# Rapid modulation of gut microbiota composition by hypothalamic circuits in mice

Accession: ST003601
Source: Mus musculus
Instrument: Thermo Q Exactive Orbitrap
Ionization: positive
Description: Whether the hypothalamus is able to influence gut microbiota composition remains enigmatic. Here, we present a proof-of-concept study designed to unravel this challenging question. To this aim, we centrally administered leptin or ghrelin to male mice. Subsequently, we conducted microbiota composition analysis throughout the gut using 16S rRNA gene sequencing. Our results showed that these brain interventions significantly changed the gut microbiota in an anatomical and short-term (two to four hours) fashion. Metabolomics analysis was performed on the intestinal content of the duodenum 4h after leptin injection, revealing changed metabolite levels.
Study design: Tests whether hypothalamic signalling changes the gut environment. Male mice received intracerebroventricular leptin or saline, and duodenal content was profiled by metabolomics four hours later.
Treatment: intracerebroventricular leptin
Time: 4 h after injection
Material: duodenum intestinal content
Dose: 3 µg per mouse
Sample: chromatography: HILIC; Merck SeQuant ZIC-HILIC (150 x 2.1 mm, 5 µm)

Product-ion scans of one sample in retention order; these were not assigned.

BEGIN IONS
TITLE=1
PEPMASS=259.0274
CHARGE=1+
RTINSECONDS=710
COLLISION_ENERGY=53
62.9819 2
75.9564 1
91.9152 1
92.0028 2
121.9391 1
123.0072 2
173.0296 7
191.0404 100
224.1862 1
END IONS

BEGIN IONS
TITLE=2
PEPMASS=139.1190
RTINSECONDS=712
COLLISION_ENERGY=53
67.3233 3
70.0039 3
74.0867 9
92.1103 100
END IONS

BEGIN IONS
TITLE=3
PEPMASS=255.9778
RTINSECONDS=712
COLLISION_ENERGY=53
59.6492 4
64.2761 4
82.4359 5
92.0032 5
100.3830 5
120.0032 100
END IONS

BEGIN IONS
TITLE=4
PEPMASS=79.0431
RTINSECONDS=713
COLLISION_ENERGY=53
52.0186 100
69.2784 5
79.0419 8
END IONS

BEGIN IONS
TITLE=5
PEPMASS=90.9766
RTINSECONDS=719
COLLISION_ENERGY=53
51.0478 9
71.0687 18
73.0779 13
73.0842 100
END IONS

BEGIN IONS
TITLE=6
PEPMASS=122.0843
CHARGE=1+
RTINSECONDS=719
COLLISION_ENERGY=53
73.0601 1
75.0757 100
79.0544 2
92.0032 2
95.0489 2
103.0545 1
105.0700 14
122.0845 19
END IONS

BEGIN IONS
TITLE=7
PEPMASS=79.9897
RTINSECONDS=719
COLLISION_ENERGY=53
53.0221 100
56.7830 92
58.1675 74
69.8982 86
END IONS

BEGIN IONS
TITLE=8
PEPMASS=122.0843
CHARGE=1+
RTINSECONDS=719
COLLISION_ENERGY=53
54.5358 4
55.5278 4
57.4707 5
59.0679 35
61.0646 9
77.0913 100
87.2336 5
END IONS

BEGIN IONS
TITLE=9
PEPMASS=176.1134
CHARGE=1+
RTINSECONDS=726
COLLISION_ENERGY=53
67.9384 4
74.0240 13
75.0273 5
88.0395 5
98.0780 5
101.0696 12
103.9332 4
111.0650 6
111.0811 34
129.1047 100
END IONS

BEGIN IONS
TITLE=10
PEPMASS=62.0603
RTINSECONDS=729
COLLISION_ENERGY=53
50.5141 7
60.1585 7
62.0603 100
END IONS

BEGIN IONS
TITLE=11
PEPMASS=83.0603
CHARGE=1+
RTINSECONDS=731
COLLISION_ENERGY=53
58.6648 25
83.0604 100
END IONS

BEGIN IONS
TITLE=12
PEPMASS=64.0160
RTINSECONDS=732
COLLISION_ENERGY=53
64.0183 100
END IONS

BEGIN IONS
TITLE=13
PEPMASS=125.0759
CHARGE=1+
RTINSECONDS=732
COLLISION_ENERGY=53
60.0569 87
78.0672 100
84.0443 21
107.0657 14
END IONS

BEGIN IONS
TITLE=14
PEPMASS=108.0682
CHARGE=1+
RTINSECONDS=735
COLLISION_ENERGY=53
62.9999 100
91.9999 90
92.0048 95
102.0387 73
END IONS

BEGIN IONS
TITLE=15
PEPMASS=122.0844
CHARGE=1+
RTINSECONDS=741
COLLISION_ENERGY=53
75.0757 100
79.0543 4
92.0040 1
95.0492 4
103.0541 2
105.0699 20
122.0845 16
END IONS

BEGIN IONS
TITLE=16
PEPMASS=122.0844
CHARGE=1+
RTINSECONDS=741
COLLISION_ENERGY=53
59.0680 28
77.0913 100
81.0529 6
82.1158 5
92.0023 7
END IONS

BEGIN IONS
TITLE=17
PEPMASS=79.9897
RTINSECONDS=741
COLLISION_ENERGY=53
58.1289 87
59.1898 100
63.7373 92
END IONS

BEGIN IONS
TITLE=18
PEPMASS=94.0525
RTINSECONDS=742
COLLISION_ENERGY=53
52.0186 100
53.0266 69
54.6423 70
61.3031 69
66.9962 84
END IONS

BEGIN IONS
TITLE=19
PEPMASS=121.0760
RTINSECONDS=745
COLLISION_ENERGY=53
53.0225 32
57.0532 38
70.0004 34
74.0055 30
74.0604 36
74.0722 57
75.0635 53
91.0540 67
92.0045 43
93.0702 56
95.0491 89
103.0543 100
105.0453 52
107.9612 34
115.8531 37
121.0761 70
END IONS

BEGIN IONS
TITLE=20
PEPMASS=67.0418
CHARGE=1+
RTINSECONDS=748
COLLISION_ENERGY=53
52.1515 55
55.3878 55
67.0416 100
END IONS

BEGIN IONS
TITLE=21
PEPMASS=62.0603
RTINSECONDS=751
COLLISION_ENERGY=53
62.0603 100
END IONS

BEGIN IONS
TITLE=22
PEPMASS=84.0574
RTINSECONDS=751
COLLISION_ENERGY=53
56.0499 100
69.0594 62
END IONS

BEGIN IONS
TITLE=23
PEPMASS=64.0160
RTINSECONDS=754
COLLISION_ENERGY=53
64.0183 100
END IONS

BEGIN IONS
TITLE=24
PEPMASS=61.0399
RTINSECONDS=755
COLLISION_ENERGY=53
51.8432 3
61.0400 100
END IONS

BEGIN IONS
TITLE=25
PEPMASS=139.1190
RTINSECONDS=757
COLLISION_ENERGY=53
54.8982 5
74.0867 15
92.0021 8
92.1103 100
122.0680 7
END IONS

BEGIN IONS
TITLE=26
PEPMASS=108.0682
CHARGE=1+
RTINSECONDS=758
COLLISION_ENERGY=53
51.1373 25
54.4658 35
54.7960 30
62.9997 100
64.5880 28
104.8244 34
END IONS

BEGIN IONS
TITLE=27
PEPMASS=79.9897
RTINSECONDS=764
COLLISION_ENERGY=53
52.0188 100
END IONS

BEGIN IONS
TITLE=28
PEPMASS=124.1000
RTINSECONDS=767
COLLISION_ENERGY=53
59.0679 37
74.9917 5
77.0913 100
79.9764 7
83.0606 7
92.0025 20
94.0964 7
END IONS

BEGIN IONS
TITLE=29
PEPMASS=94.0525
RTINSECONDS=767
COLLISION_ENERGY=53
52.0186 100
52.4701 49
53.9504 45
65.5399 47
66.2915 46
92.0042 80
END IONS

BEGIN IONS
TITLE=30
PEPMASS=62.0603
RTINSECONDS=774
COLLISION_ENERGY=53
51.0011 4
53.2141 4
62.0603 100
END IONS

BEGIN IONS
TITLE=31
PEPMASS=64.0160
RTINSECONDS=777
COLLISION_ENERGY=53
50.6000 30
64.0182 100
END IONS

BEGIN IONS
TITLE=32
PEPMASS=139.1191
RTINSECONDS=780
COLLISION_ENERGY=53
53.0204 5
56.9524 6
74.0867 16
92.0018 13
92.1104 100
121.0394 12
END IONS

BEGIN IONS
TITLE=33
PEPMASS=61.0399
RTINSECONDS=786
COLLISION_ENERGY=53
61.0400 100
61.0843 34
END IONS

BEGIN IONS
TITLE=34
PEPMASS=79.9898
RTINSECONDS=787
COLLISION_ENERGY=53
51.0109 70
51.1979 100
54.5256 86
65.3296 79
66.9392 89
68.0126 87
74.6176 94
75.8359 80
76.6173 79
END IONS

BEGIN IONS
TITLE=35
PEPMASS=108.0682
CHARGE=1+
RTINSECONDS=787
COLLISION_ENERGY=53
51.9413 26
62.9998 100
92.0023 39
END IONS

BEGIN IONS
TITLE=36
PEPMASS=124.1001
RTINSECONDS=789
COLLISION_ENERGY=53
59.0682 29
60.0108 6
77.0913 100
80.0499 6
END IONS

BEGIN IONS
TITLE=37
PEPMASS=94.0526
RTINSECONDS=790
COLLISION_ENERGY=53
52.0185 100
53.0263 40
92.0001 58
92.0050 67
END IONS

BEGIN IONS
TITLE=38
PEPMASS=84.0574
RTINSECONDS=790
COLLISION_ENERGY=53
56.0498 100
59.9522 43
END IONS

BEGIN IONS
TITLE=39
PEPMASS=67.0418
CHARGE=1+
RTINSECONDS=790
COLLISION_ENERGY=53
66.0340 61
67.0292 100
67.0373 16
END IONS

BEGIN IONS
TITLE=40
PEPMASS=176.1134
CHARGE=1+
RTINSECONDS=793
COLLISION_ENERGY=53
70.0653 9
92.0038 10
111.0811 41
129.1047 100
134.0798 4
176.1143 5
END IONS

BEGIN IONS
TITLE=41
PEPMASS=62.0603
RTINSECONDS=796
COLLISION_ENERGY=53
62.0603 100
END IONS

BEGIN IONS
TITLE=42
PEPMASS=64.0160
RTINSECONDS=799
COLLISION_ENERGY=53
57.3653 41
58.4955 41
59.6518 40
60.8224 39
62.1394 44
64.0185 100
END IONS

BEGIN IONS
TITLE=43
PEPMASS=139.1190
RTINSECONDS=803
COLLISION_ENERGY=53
74.0869 12
92.0038 5
92.1103 100
121.0402 7
122.0684 7
END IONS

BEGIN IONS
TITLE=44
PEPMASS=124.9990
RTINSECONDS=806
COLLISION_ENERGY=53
51.0675 16
60.0570 92
68.9641 15
78.0672 100
84.0444 39
92.0009 34
92.0059 23
END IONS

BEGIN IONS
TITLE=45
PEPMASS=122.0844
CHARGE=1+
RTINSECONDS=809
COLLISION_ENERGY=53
58.9954 2
75.0757 100
77.0918 2
79.0542 3
91.9996 4
92.0056 5
95.0493 4
103.0544 2
105.0699 23
122.0850 19
END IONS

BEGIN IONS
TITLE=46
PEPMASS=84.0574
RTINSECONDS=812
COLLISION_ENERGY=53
56.0498 100
66.0648 52
84.0559 62
END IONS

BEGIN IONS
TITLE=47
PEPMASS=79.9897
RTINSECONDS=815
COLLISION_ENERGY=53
53.0218 100
61.3268 72
62.1826 86
72.3718 85
END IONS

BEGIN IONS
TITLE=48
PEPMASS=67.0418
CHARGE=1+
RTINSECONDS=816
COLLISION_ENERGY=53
53.4161 99
55.4332 96
57.3556 100
59.7654 96
END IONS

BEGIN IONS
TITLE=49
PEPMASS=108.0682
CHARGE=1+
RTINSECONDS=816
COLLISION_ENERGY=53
53.0179 50
62.9997 100
93.4221 50
END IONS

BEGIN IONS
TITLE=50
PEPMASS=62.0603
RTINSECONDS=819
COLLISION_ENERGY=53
54.2855 5
62.0603 100
END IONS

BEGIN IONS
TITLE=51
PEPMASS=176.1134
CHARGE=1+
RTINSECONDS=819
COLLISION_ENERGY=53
85.0746 10
98.0779 12
100.0935 9
101.0695 14
111.0813 66
114.0424 5
129.1046 100
END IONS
